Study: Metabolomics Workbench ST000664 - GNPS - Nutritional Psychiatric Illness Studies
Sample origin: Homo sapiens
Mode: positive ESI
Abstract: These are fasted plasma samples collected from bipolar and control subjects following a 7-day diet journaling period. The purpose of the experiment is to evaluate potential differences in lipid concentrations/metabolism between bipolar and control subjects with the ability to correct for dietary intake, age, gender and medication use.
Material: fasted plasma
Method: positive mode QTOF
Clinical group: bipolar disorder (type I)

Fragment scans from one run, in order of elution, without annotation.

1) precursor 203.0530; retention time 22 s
strong (>30%): 120.9661 203.0521
medium (5-30%): 96.9219
weak (<5%): 82.9445 104.9916 113.9461

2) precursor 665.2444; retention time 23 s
strong (>30%): 292.8743 529.2051 665.2413
medium (5-30%): 112.8948 114.8916 268.8328 270.8283 276.9042 315.0952 315.1311 333.1060 587.2067 629.2297 647.2301

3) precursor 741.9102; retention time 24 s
strong (>30%): 112.8967 114.8917 136.9392 218.9443 234.9167 268.8294 292.8752 294.8734 316.9183 585.6854 643.6437 682.1572
medium (5-30%): 561.8461 651.7122

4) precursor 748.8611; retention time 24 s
strong (>30%): 112.8960 114.8930 270.8290 278.9009 292.8744 294.8720 486.7158 650.5573 650.7278 650.7653 748.8512
medium (5-30%): 136.9385 234.9143 316.9189

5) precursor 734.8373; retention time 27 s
strong (>30%): 292.8762 316.9195 456.8775 554.8574 636.8635 734.8402
medium (5-30%): 112.8951 218.9420 276.9003 300.9474 398.9135 472.8542 538.8796 570.8390

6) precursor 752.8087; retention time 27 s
strong (>30%): 292.8746 294.8720 474.8516 572.8317 654.8370 752.8192
medium (5-30%): 310.8498 316.9200 318.9256 392.8467 392.9062 458.8725 496.8968 556.8617

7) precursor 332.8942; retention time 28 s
strong (>30%): 136.9401 234.9170
medium (5-30%): 332.8927

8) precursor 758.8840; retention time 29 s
strong (>30%): 300.9507 316.9209 464.9642 480.9232 578.9030 660.9016 758.8771
medium (5-30%): 136.9406 414.9079 496.8823 496.9036 578.8627 594.8726 698.8606

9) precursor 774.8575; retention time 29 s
strong (>30%): 316.9200 414.8936 480.9171 496.9013 578.9026 594.8750 676.8829 774.8532
medium (5-30%): 218.9433 234.9179 300.9421 332.8944 398.9079 512.8847

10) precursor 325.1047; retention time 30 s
strong (>30%): 325.1033
medium (5-30%): 160.8990 243.0191
weak (<5%): 95.0807 136.9418 144.9283 160.0401 264.2113 265.0769 308.2334

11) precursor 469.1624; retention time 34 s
strong (>30%): 469.1593
medium (5-30%): 406.9537 408.9355 409.1407
weak (<5%): 207.0582 405.9681 409.1778 423.3445

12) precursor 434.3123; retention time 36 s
strong (>30%): 119.0859 417.2180 434.3125
medium (5-30%): 59.0626 120.0891 121.0926 135.0811 136.0838 283.1435
weak (<5%): 107.0862 137.0859 281.1374 282.1418 416.2098

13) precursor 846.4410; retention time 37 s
strong (>30%): 415.2105 432.2372
medium (5-30%): 119.0860 281.1378 846.4398
weak (<5%): 135.0805

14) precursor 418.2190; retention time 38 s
strong (>30%): 119.0863 120.0895 418.2192
medium (5-30%): 121.0937 400.2079 401.2236
weak (<5%): 133.0666 135.0784 284.1574 297.1279 298.1237 383.1551 383.2214 383.3084

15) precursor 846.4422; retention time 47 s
strong (>30%): 415.2115
medium (5-30%): 119.0863 281.1383 432.2375 846.4392
weak (<5%): 135.0808

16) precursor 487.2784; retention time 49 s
strong (>30%): 487.2807
medium (5-30%): 59.0634
weak (<5%): 73.0782 119.0844 427.0145 427.2160 429.2297 434.3238 452.3522 469.2292 469.3278 470.3742

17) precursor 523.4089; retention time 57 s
strong (>30%): 385.2934 523.4119
medium (5-30%): 59.0629 195.0370 337.2105 355.2274 438.1938 487.3721 505.3137
weak (<5%): 449.1478 450.1494 463.1397 465.2581 505.3478

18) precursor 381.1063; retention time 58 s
strong (>30%): 381.1119
medium (5-30%): 239.1330 299.1628 321.0048 339.1523
weak (<5%): 59.0604 104.9898 172.9422 195.0284 238.9996 260.9685 290.9868 321.0315 321.1858

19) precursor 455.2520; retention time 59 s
strong (>30%): 59.0628 455.2523
weak (<5%): 233.1134 254.9713 261.1059 358.2366 384.2999 401.3381 402.3124 419.2022 420.3247 438.2235 438.3234 453.7143

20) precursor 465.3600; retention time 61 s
strong (>30%): 385.2914 411.3256 429.3337 447.3432
medium (5-30%): 279.2305 305.2265 315.2377 387.3276 401.3394 404.9901 405.1580 405.1752 405.2339 405.3248

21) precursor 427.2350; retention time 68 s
strong (>30%): 59.0636 427.2385
medium (5-30%): 232.9879 409.3149
weak (<5%): 262.9803 287.1986 323.0117 324.3232

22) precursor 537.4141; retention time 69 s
strong (>30%): 223.1771 466.3737 501.3995 502.3836 502.4049 519.4120
medium (5-30%): 119.0942 277.2185 325.2630 379.2858 399.3173 484.3930 501.3749 519.3841

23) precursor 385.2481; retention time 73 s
strong (>30%): 59.0621 385.2535
medium (5-30%): 119.0855 265.1454

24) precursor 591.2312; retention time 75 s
strong (>30%): 195.0350
medium (5-30%): 116.9674 397.2868 532.2511 591.2237
weak (<5%): 104.1043 146.9833 531.2438 531.2678 531.3250 531.3368 532.2319 533.3523 533.3951

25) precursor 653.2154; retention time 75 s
strong (>30%): 653.2119
medium (5-30%): 59.0620
weak (<5%): 184.0649 184.0774

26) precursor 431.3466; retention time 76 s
strong (>30%): 59.0624 431.3474
medium (5-30%): 195.0363 237.0817
weak (<5%): 116.9679 237.1019 257.0365 263.1249 277.2543 334.3006 413.3204 413.3422

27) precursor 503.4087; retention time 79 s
strong (>30%): 362.2822 486.3816 503.4054
medium (5-30%): 119.0834 121.1016 150.1367 171.1069 270.2379 450.3753 468.3799 485.3105
weak (<5%): 195.0349 245.2209 361.2802

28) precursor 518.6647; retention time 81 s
strong (>30%): 184.0782 482.3703 501.3932
medium (5-30%): 104.1030 104.1110 455.1782

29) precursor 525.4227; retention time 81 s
strong (>30%): 59.0657 195.0376 482.2313 525.4228
medium (5-30%): 111.0897 184.0781 339.1888
weak (<5%): 186.0807

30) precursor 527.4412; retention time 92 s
strong (>30%): 59.0634 527.4397
weak (<5%): 217.0175 279.2305 327.1867 328.2016 469.3438 502.3311 510.3941
